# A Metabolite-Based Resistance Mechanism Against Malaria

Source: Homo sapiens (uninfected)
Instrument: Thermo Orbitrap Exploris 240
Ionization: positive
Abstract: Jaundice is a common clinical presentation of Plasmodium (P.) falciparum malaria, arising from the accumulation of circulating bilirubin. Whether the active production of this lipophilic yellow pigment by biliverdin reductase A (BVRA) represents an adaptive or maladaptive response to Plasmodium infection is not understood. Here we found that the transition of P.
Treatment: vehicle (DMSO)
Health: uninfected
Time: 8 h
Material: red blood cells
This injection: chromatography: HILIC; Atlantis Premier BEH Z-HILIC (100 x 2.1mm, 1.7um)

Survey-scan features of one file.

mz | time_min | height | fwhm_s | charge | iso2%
850.3344 | 13.31 | 5.8e4 | 16 | - | -
757.0496 | 13.31 | 5.7e4 | 17 | - | -
275.9340 | 13.33 | 8.3e4 | 47 | - | -
89.0973 | 13.37 | 4.3e5 | 9 | - | -
840.4433 | 13.39 | 5.6e4 | 17 | - | -
169.0944 | 13.40 | 1.1e5 | 8 | - | -
175.1148 | 13.40 | 6.7e4 | 7 | - | -
130.0860 | 13.42 | 3.8e5 | 6 | - | -
136.1061 | 13.42 | 1.1e5 | 6 | - | -
846.7204 | 13.42 | 6.9e4 | 17 | - | -
896.4688 | 13.44 | 1.3e5 | 7 | - | -
840.9993 | 13.44 | 1.1e5 | 11 | - | -
118.0860 | 13.45 | 4.8e5 | 219 | - | -
890.4691 | 13.45 | 1.1e5 | 7 | - | -
796.8417 | 13.45 | 1.0e5 | 18 | - | -
840.3872 | 13.45 | 6.1e4 | 14 | - | -
889.8789 | 13.45 | 5.8e4 | 10 | - | -
841.0548 | 13.47 | 2.2e5 | 4 | 2 | -
757.4006 | 13.47 | 1.3e5 | 7 | - | -
799.2114 | 13.47 | 9.3e4 | 7 | - | -
802.3683 | 13.47 | 7.7e4 | 7 | - | -
889.7628 | 13.47 | 5.6e4 | 7 | - | -
896.5862 | 13.48 | 1.1e5 | 6 | - | -
843.4983 | 13.50 | 6.8e4 | 10 | - | -
846.6088 | 13.50 | 5.7e4 | 35 | - | -
841.6116 | 13.53 | 1.5e5 | 15 | - | -
425.1958 | 13.53 | 1.3e5 | 9 | - | -
205.1178 | 13.54 | 1.2e5 | 7 | - | -
262.1392 | 13.54 | 1.0e5 | 9 | - | -
241.0307 | 13.54 | 6.5e4 | 7 | - | -
799.5269 | 13.54 | 5.7e4 | 9 | - | -
249.0449 | 13.56 | 7.9e4 | 7 | - | -
891.2920 | 13.56 | 5.5e4 | 15 | - | -
375.3210 | 13.58 | 2.2e5 | 37 | 1 | -
233.1856 | 13.58 | 6.0e4 | 29 | - | -
757.3003 | 13.59 | 1.8e5 | 5 | - | -
841.6670 | 13.59 | 1.2e5 | 9 | - | -
840.9996 | 13.59 | 1.1e5 | 8 | - | -
799.4217 | 13.59 | 9.8e4 | 4 | - | -
841.7221 | 13.59 | 8.4e4 | 9 | - | -
838.9984 | 13.59 | 6.8e4 | 7 | - | -
841.8342 | 13.59 | 5.7e4 | 12 | - | -
799.1576 | 13.59 | 5.5e4 | 13 | 1 | -
797.2639 | 13.61 | 3.7e5 | 5 | - | -
841.1665 | 13.61 | 3.7e5 | 5 | - | -
890.5874 | 13.61 | 3.6e5 | 6 | - | -
757.3510 | 13.61 | 2.2e5 | 4 | - | -
890.9997 | 13.61 | 2.1e5 | 5 | - | -
757.2004 | 13.61 | 1.7e5 | 7 | - | -
757.4012 | 13.61 | 1.4e5 | 5 | - | -
489.1137 | 13.61 | 1.1e5 | 7 | - | -
843.7776 | 13.61 | 1.1e5 | 5 | - | -
799.3686 | 13.61 | 9.8e4 | 5 | - | -
349.2075 | 13.61 | 9.2e4 | 7 | - | -
896.4088 | 13.61 | 8.3e4 | 28 | - | -
797.4221 | 13.61 | 7.4e4 | 7 | - | -
891.4682 | 13.61 | 6.8e4 | 7 | - | -
759.5020 | 13.61 | 6.7e4 | 13 | - | -
896.3494 | 13.61 | 5.6e4 | 21 | - | -
708.5100 | 13.61 | 5.5e4 | 37 | 1 | -
757.2505 | 13.62 | 2.7e5 | 6 | - | -
337.1711 | 13.62 | 1.5e5 | 11 | - | -
896.7617 | 13.62 | 8.4e4 | 6 | - | -
799.3161 | 13.62 | 8.3e4 | 7 | - | -
889.7040 | 13.62 | 7.8e4 | 14 | - | -
721.2873 | 13.64 | 6.2e4 | 7 | - | -
351.2054 | 13.72 | 1.3e5 | 7 | - | -
133.0988 | 13.73 | 2.4e5 | 6 | - | -
373.0142 | 13.75 | 8.4e4 | 12 | - | -
891.8208 | 13.75 | 8.3e4 | 7 | - | -
842.6663 | 13.75 | 7.9e4 | 15 | - | -
103.1227 | 13.75 | 6.1e4 | 37 | - | -
225.1263 | 13.76 | 3.5e5 | 112 | - | -
72.0806 | 13.76 | 3.2e5 | 42 | - | -
203.2226 | 13.76 | 2.1e5 | 5 | - | -
134.0939 | 13.76 | 1.1e5 | 6 | - | -
138.1137 | 13.76 | 9.2e4 | 6 | - | -
265.1866 | 13.76 | 8.2e4 | 4 | - | -
840.6112 | 13.76 | 8.2e4 | 6 | - | -
842.5532 | 13.76 | 6.9e4 | 17 | - | -
235.0219 | 13.76 | 6.8e4 | 8 | - | -
896.7036 | 13.76 | 6.5e4 | 15 | - | -
112.1118 | 13.76 | 6.1e4 | 4 | - | -
842.2769 | 13.76 | 5.6e4 | 26 | - | -
721.1438 | 13.76 | 5.5e4 | 16 | - | -
129.1384 | 13.78 | 2.1e5 | 6 | - | -
483.1219 | 13.78 | 9.6e4 | 7 | - | -
321.1061 | 13.78 | 7.7e4 | 6 | - | -
155.0788 | 13.78 | 7.7e4 | 8 | - | -
385.1451 | 13.78 | 7.5e4 | 6 | - | -
147.1619 | 13.78 | 6.6e4 | 6 | - | -
842.2213 | 13.79 | 9.5e4 | 7 | - | -
275.0375 | 13.79 | 6.2e4 | 9 | - | -
893.9963 | 13.84 | 6.8e4 | 5 | - | -
796.4216 | 13.84 | 5.8e4 | 9 | - | -
850.2239 | 13.84 | 5.6e4 | 15 | - | -
374.3006 | 13.85 | 8.1e4 | 49 | - | -
721.1912 | 13.87 | 1.0e5 | 5 | - | -
857.3682 | 13.87 | 7.3e4 | 19 | - | -
846.7198 | 13.87 | 5.9e4 | 12 | 3 | -
838.1638 | 13.87 | 5.6e4 | 22 | 2 | -
846.8867 | 13.88 | 7.3e4 | 16 | - | -
802.2616 | 13.90 | 6.5e4 | 13 | - | -
797.8944 | 13.90 | 6.4e4 | 6 | - | -
838.2191 | 13.90 | 5.8e4 | 12 | - | -
723.2878 | 13.90 | 5.5e4 | 7 | - | -
688.5008 | 13.92 | 6.5e4 | 9 | - | -
796.3149 | 13.93 | 1.1e5 | 11 | - | -
347.1667 | 13.93 | 1.1e5 | 6 | - | -
759.2008 | 13.93 | 6.1e4 | 14 | - | -
840.1096 | 13.95 | 6.1e4 | 4 | - | -
505.1525 | 13.96 | 1.1e5 | 7 | - | -
891.8234 | 13.96 | 6.2e4 | 12 | - | -
335.1919 | 13.98 | 1.7e5 | 7 | - | -
891.5859 | 13.98 | 7.0e4 | 11 | - | -
893.4117 | 13.98 | 6.4e4 | 5 | - | -
721.2399 | 13.99 | 1.2e5 | 19 | - | -
797.9482 | 13.99 | 1.1e5 | 4 | - | -
779.5170 | 13.99 | 5.8e4 | 7 | - | -
184.0729 | 14.01 | 2.6e5 | 92 | - | -
375.3210 | 14.01 | 1.6e5 | 80 | - | -
800.1552 | 14.01 | 7.7e4 | 10 | - | -
896.4686 | 14.02 | 1.2e5 | 10 | - | -
888.4078 | 14.02 | 8.8e4 | 6 | - | -
852.1387 | 14.02 | 6.7e4 | 15 | - | -
846.6647 | 14.04 | 6.9e4 | 20 | - | -
842.0546 | 14.05 | 7.3e4 | 13 | - | -
759.6517 | 14.05 | 7.3e4 | 12 | - | -
802.3671 | 14.05 | 6.8e4 | 16 | - | -
757.7016 | 14.05 | 6.5e4 | 10 | - | -
896.7628 | 14.05 | 6.3e4 | 6 | - | -
759.0983 | 14.05 | 5.9e4 | 8 | - | -
796.0506 | 14.05 | 5.6e4 | 15 | - | -
891.2945 | 14.07 | 6.5e4 | 12 | - | -
892.3514 | 14.07 | 6.0e4 | 9 | - | -
799.1569 | 14.09 | 1.9e5 | 6 | - | -
796.3678 | 14.09 | 1.0e5 | 10 | - | -
839.6659 | 14.09 | 8.6e4 | 6 | - | -
799.5799 | 14.09 | 6.0e4 | 12 | - | -
721.5249 | 14.09 | 5.5e4 | 16 | - | -
840.8864 | 14.10 | 8.8e4 | 13 | - | -
838.7207 | 14.10 | 7.5e4 | 17 | - | -
142.9478 | 14.10 | 6.6e4 | 50 | - | -
797.6326 | 14.10 | 5.8e4 | 10 | - | -
841.7225 | 14.12 | 2.1e5 | 9 | - | -
888.2337 | 14.12 | 1.0e5 | 6 | - | -
841.9984 | 14.12 | 8.1e4 | 11 | 1 | 80
893.9954 | 14.12 | 7.2e4 | 7 | - | -
798.4735 | 14.12 | 6.1e4 | 11 | - | -
194.1171 | 14.13 | 3.1e5 | 8 | - | -
794.7876 | 14.13 | 8.9e4 | 11 | - | -
796.7371 | 14.13 | 8.0e4 | 8 | - | -
886.3476 | 14.13 | 7.0e4 | 9 | - | -
892.2923 | 14.13 | 5.6e4 | 18 | - | -
839.1103 | 14.15 | 1.1e5 | 6 | - | -
837.3295 | 14.15 | 8.2e4 | 6 | - | -
794.5784 | 14.15 | 6.5e4 | 11 | - | -
839.2765 | 14.15 | 5.7e4 | 7 | - | -
608.0877 | 14.16 | 1.6e5 | 8 | - | -
844.4397 | 14.16 | 7.5e4 | 16 | - | -
759.6015 | 14.16 | 6.5e4 | 10 | - | -
844.7185 | 14.18 | 1.1e5 | 9 | - | -
797.5807 | 14.18 | 1.1e5 | 13 | - | -
798.3675 | 14.18 | 7.2e4 | 15 | - | -
688.5920 | 14.18 | 6.6e4 | 6 | - | -
896.8795 | 14.18 | 6.4e4 | 15 | - | -
291.1293 | 14.18 | 5.7e4 | 5 | - | -
839.3309 | 14.19 | 8.7e4 | 9 | - | -
836.7216 | 14.19 | 7.4e4 | 6 | - | -
858.1142 | 14.19 | 7.0e4 | 13 | 3 | -
319.1605 | 14.21 | 2.8e5 | 6 | - | -
844.6072 | 14.21 | 1.1e5 | 8 | - | -
840.6648 | 14.21 | 1.0e5 | 15 | - | -
796.4207 | 14.21 | 8.5e4 | 13 | - | -
723.2862 | 14.22 | 8.1e4 | 9 | - | -
721.5239 | 14.22 | 7.2e4 | 6 | - | -
779.6085 | 14.22 | 6.5e4 | 14 | - | -
890.2903 | 14.22 | 6.0e4 | 10 | - | -
757.7019 | 14.24 | 8.1e4 | 6 | - | -
894.0532 | 14.24 | 7.5e4 | 7 | - | -
799.7876 | 14.24 | 6.6e4 | 8 | - | -
850.2255 | 14.24 | 6.4e4 | 9 | - | -
842.8325 | 14.26 | 9.6e4 | 5 | - | -
756.3990 | 14.26 | 8.4e4 | 12 | - | -
74.0976 | 14.26 | 7.5e4 | 9 | - | -
837.9405 | 14.26 | 7.1e4 | 13 | 3 | -
779.6994 | 14.26 | 7.1e4 | 18 | - | -
799.1574 | 14.27 | 2.7e5 | 8 | - | -
841.7777 | 14.27 | 2.3e5 | 7 | - | -
757.6016 | 14.27 | 1.3e5 | 6 | - | -
887.4666 | 14.27 | 1.1e5 | 13 | - | -
889.9386 | 14.27 | 1.1e5 | 7 | - | -
893.8753 | 14.27 | 1.0e5 | 10 | - | -
888.1717 | 14.27 | 1.0e5 | 9 | - | -
857.6686 | 14.27 | 9.8e4 | 7 | - | -
802.5244 | 14.27 | 9.2e4 | 11 | - | -
895.6416 | 14.27 | 6.4e4 | 8 | - | -
887.8783 | 14.27 | 5.9e4 | 13 | - | -
838.3314 | 14.27 | 5.5e4 | 13 | - | -
799.2637 | 14.29 | 2.5e5 | 14 | 1 | -
800.1041 | 14.29 | 1.0e5 | 6 | - | -
891.7017 | 14.29 | 1.0e5 | 6 | - | -
844.8862 | 14.29 | 6.2e4 | 6 | - | -
194.1171 | 14.30 | 2.9e5 | 13 | - | -
887.3490 | 14.30 | 8.6e4 | 5 | - | -
756.5481 | 14.30 | 7.5e4 | 15 | - | -
273.2532 | 14.30 | 5.6e4 | 36 | - | -
798.1572 | 14.32 | 2.1e5 | 5 | - | -
893.0561 | 14.32 | 2.0e5 | 6 | - | -
892.1158 | 14.32 | 1.6e5 | 16 | - | -
896.3491 | 14.32 | 1.4e5 | 10 | - | -
888.4672 | 14.32 | 1.3e5 | 11 | - | -
721.0962 | 14.32 | 1.2e5 | 16 | - | -
839.8317 | 14.32 | 9.6e4 | 9 | - | -
849.4430 | 14.32 | 7.9e4 | 8 | - | -
839.5527 | 14.32 | 7.9e4 | 13 | - | -
799.9963 | 14.32 | 7.9e4 | 10 | - | -
839.2773 | 14.32 | 6.0e4 | 6 | - | -
796.6280 | 14.32 | 5.7e4 | 8 | - | -
889.9976 | 14.33 | 1.8e5 | 8 | - | -
857.3675 | 14.33 | 1.6e5 | 5 | - | -
796.0516 | 14.33 | 1.3e5 | 5 | - | -
844.3294 | 14.33 | 1.2e5 | 12 | - | -
844.7743 | 14.33 | 1.0e5 | 10 | - | -
893.5869 | 14.33 | 1.0e5 | 13 | - | -
887.2300 | 14.33 | 9.4e4 | 10 | - | -
858.1690 | 14.33 | 9.2e4 | 11 | - | -
723.2393 | 14.33 | 9.2e4 | 11 | - | -
794.2613 | 14.33 | 8.6e4 | 9 | - | -
893.9936 | 14.33 | 6.8e4 | 4 | - | -
688.6844 | 14.33 | 5.9e4 | 8 | - | -
802.3657 | 14.33 | 5.5e4 | 15 | - | -
891.5863 | 14.35 | 1.3e5 | 17 | - | -
796.5254 | 14.35 | 1.1e5 | 12 | - | -
723.4307 | 14.35 | 8.5e4 | 13 | - | -
888.4093 | 14.35 | 8.3e4 | 15 | - | -
843.2212 | 14.35 | 8.0e4 | 6 | - | -
888.0554 | 14.35 | 7.9e4 | 14 | - | -
846.8857 | 14.36 | 2.1e5 | 6 | - | -
894.2303 | 14.36 | 1.6e5 | 12 | - | -
794.6297 | 14.36 | 1.4e5 | 11 | - | -
839.4973 | 14.36 | 8.8e4 | 18 | - | -
847.1093 | 14.36 | 8.4e4 | 17 | - | -
794.8947 | 14.36 | 7.7e4 | 5 | - | -
797.8416 | 14.36 | 7.5e4 | 8 | - | -
759.4014 | 14.38 | 3.0e5 | 5 | - | -
843.3303 | 14.38 | 1.6e5 | 9 | - | -
798.0526 | 14.38 | 1.4e5 | 8 | - | -
891.6464 | 14.38 | 1.2e5 | 15 | - | -
892.4085 | 14.38 | 1.2e5 | 7 | - | -
857.7676 | 14.38 | 1.1e5 | 8 | - | -
793.7348 | 14.38 | 9.1e4 | 6 | - | -
847.7740 | 14.38 | 7.4e4 | 7 | - | -
800.3136 | 14.38 | 5.8e4 | 9 | - | -
891.1176 | 14.39 | 4.9e5 | 6 | - | -
842.8886 | 14.39 | 1.7e5 | 4 | 1 | -
889.4677 | 14.39 | 1.1e5 | 8 | - | -
893.7616 | 14.39 | 9.8e4 | 11 | - | -
759.6507 | 14.39 | 8.5e4 | 7 | - | -
812.9527 | 14.39 | 8.3e4 | 7 | - | -
779.7904 | 14.39 | 7.2e4 | 15 | - | -
793.9965 | 14.39 | 6.7e4 | 14 | - | -
896.5247 | 14.41 | 1.5e5 | 15 | - | -
813.1100 | 14.41 | 1.4e5 | 6 | - | -
896.2902 | 14.41 | 1.2e5 | 10 | - | -
838.6082 | 14.41 | 1.1e5 | 13 | - | -
894.2911 | 14.41 | 1.0e5 | 14 | - | -
896.8779 | 14.41 | 9.0e4 | 20 | - | -
688.7292 | 14.41 | 8.9e4 | 6 | - | -
665.0992 | 14.41 | 8.5e4 | 10 | - | -
797.6315 | 14.41 | 8.5e4 | 7 | - | -
885.4652 | 14.41 | 5.9e4 | 12 | - | -
794.9457 | 14.42 | 1.2e5 | 13 | - | -
844.9421 | 14.42 | 9.7e4 | 6 | - | -
723.1923 | 14.42 | 9.2e4 | 9 | - | -
800.1548 | 14.42 | 9.1e4 | 10 | - | -
839.3837 | 14.42 | 8.4e4 | 9 | - | -
846.6085 | 14.44 | 1.6e5 | 26 | - | -
798.2615 | 14.44 | 1.4e5 | 12 | - | -
887.1125 | 14.44 | 1.3e5 | 14 | - | -
894.4071 | 14.44 | 1.1e5 | 12 | - | -
261.0365 | 14.44 | 9.7e4 | 18 | - | -
802.2083 | 14.44 | 9.2e4 | 32 | - | -
842.7766 | 14.44 | 8.7e4 | 32 | - | -
802.1550 | 14.44 | 8.6e4 | 9 | - | -
797.7888 | 14.44 | 7.7e4 | 6 | - | -
721.0957 | 14.45 | 2.2e5 | 8 | - | -
721.3348 | 14.45 | 2.1e5 | 17 | - | -
756.4496 | 14.45 | 1.3e5 | 26 | - | -
802.2607 | 14.45 | 1.1e5 | 40 | - | -
796.6837 | 14.45 | 1.1e5 | 14 | - | -
850.5620 | 14.45 | 1.0e5 | 6 | - | -
837.9956 | 14.45 | 9.9e4 | 16 | 3 | -
799.6844 | 14.45 | 9.1e4 | 16 | - | -
800.0493 | 14.45 | 8.5e4 | 19 | - | -
838.3867 | 14.45 | 7.6e4 | 11 | - | -
893.1749 | 14.47 | 2.5e5 | 12 | - | -
891.9387 | 14.47 | 1.9e5 | 6 | - | -
892.1750 | 14.47 | 1.5e5 | 13 | - | -
839.8880 | 14.47 | 1.2e5 | 7 | - | -
794.0483 | 14.47 | 1.1e5 | 9 | - | -
887.9397 | 14.47 | 1.1e5 | 14 | - | -
840.5554 | 14.49 | 3.0e5 | 6 | - | -
796.7895 | 14.49 | 2.9e5 | 6 | - | -
842.3328 | 14.49 | 2.1e5 | 6 | - | -
798.4196 | 14.49 | 1.5e5 | 6 | - | -
799.8382 | 14.49 | 1.4e5 | 14 | - | -
802.4189 | 14.49 | 1.4e5 | 15 | - | -
757.6513 | 14.49 | 1.3e5 | 16 | - | -
839.6100 | 14.49 | 1.3e5 | 16 | - | -
850.5040 | 14.49 | 1.2e5 | 6 | - | -
838.5536 | 14.49 | 1.1e5 | 8 | - | -
845.7737 | 14.49 | 8.0e4 | 16 | - | -
846.5519 | 14.49 | 6.0e4 | 6 | - | -
424.3626 | 14.49 | 5.7e4 | 26 | - | -
842.3878 | 14.50 | 2.1e5 | 5 | 3 | -
843.4432 | 14.50 | 2.0e5 | 13 | - | -
840.8884 | 14.50 | 1.6e5 | 12 | - | -
846.9404 | 14.50 | 1.5e5 | 11 | - | -
840.1650 | 14.50 | 1.3e5 | 20 | - | -
840.7767 | 14.50 | 1.3e5 | 11 | - | -
857.2676 | 14.50 | 1.2e5 | 24 | - | -
892.8196 | 14.50 | 1.0e5 | 35 | - | -
887.4085 | 14.50 | 9.6e4 | 17 | - | -
800.2601 | 14.50 | 9.1e4 | 12 | - | -
857.1675 | 14.50 | 9.1e4 | 22 | - | -
795.3649 | 14.50 | 8.4e4 | 10 | - | -
837.2184 | 14.50 | 8.1e4 | 11 | - | -
93.4944 | 14.50 | 7.4e4 | 21 | - | -
756.5506 | 14.50 | 6.9e4 | 12 | - | -
143.9965 | 14.50 | 5.9e4 | 44 | - | -
144.0652 | 14.50 | 5.9e4 | 17 | - | -
721.2871 | 14.52 | 3.1e5 | 6 | - | -
799.4219 | 14.52 | 2.8e5 | 13 | - | -
892.0570 | 14.52 | 1.3e5 | 26 | - | -
805.7405 | 14.52 | 1.1e5 | 21 | - | -
892.2919 | 14.52 | 1.1e5 | 11 | - | -
798.3146 | 14.52 | 1.1e5 | 30 | - | -
888.6442 | 14.52 | 8.3e4 | 10 | - | -
797.8427 | 14.53 | 1.1e5 | 7 | - | -
838.1075 | 14.53 | 1.1e5 | 8 | - | -
779.4261 | 14.53 | 1.1e5 | 11 | - | -
886.4667 | 14.53 | 1.0e5 | 6 | - | -
721.5260 | 14.53 | 1.0e5 | 7 | - | -
837.0517 | 14.53 | 9.6e4 | 17 | - | -
800.2063 | 14.53 | 9.2e4 | 6 | - | -
839.1649 | 14.53 | 8.8e4 | 6 | 2 | -
805.4753 | 14.53 | 8.6e4 | 9 | - | -
842.8885 | 14.53 | 7.5e4 | 12 | - | -
754.3469 | 14.53 | 5.7e4 | 7 | - | -
799.2637 | 14.55 | 2.4e5 | 11 | - | -
842.1653 | 14.55 | 2.0e5 | 8 | - | -
893.2337 | 14.55 | 1.6e5 | 6 | - | -
723.2393 | 14.55 | 1.5e5 | 6 | - | -
799.0516 | 14.55 | 1.5e5 | 6 | - | -
891.7638 | 14.55 | 1.3e5 | 31 | - | -
842.6099 | 14.55 | 1.2e5 | 11 | - | -
858.2813 | 14.55 | 1.2e5 | 6 | - | -
723.2873 | 14.55 | 1.2e5 | 7 | - | -
796.4734 | 14.55 | 1.1e5 | 28 | - | -
723.3356 | 14.55 | 8.1e4 | 7 | - | -
844.8303 | 14.55 | 7.7e4 | 12 | - | -
758.0003 | 14.55 | 7.5e4 | 7 | - | -
886.4077 | 14.55 | 7.1e4 | 9 | - | -
802.6294 | 14.55 | 6.8e4 | 7 | - | -
754.9982 | 14.55 | 6.7e4 | 8 | - | -
793.8386 | 14.55 | 6.6e4 | 14 | - | -
757.5515 | 14.56 | 3.3e5 | 5 | - | -
799.4745 | 14.56 | 2.8e5 | 5 | - | -
840.3875 | 14.56 | 2.7e5 | 10 | - | -
721.1916 | 14.56 | 2.2e5 | 7 | - | -
889.7627 | 14.56 | 2.1e5 | 10 | - | -
721.3826 | 14.56 | 2.0e5 | 9 | - | -
721.4777 | 14.56 | 1.9e5 | 7 | - | -
796.1045 | 14.56 | 1.7e5 | 12 | - | -
887.2909 | 14.56 | 1.6e5 | 6 | - | -
893.3516 | 14.56 | 1.5e5 | 14 | 1 | -
850.2236 | 14.56 | 1.4e5 | 9 | - | -
839.7764 | 14.56 | 1.3e5 | 5 | 3 | -
794.5777 | 14.56 | 1.3e5 | 17 | - | -
794.6824 | 14.56 | 1.2e5 | 9 | - | -
796.5261 | 14.56 | 1.2e5 | 10 | - | -
858.3368 | 14.56 | 1.1e5 | 11 | - | -
837.1614 | 14.56 | 9.3e4 | 13 | - | -
837.3297 | 14.56 | 9.3e4 | 14 | - | -
813.0562 | 14.56 | 8.8e4 | 10 | - | -
846.2669 | 14.56 | 6.6e4 | 8 | - | -
250.1772 | 14.56 | 5.9e4 | 23 | - | -
795.4211 | 14.56 | 5.6e4 | 7 | - | -
757.1508 | 14.58 | 5.4e5 | 15 | - | -
796.7897 | 14.58 | 4.4e5 | 10 | - | -
757.1006 | 14.58 | 3.9e5 | 16 | - | -
843.3863 | 14.58 | 2.8e5 | 9 | - | -
893.4109 | 14.58 | 2.7e5 | 6 | - | -
843.6104 | 14.58 | 2.6e5 | 9 | - | -
799.3163 | 14.58 | 2.5e5 | 19 | - | -
843.6662 | 14.58 | 2.5e5 | 7 | - | -
896.6429 | 14.58 | 2.3e5 | 4 | - | -
799.5806 | 14.58 | 2.1e5 | 4 | - | -
799.1033 | 14.58 | 2.1e5 | 6 | - | -
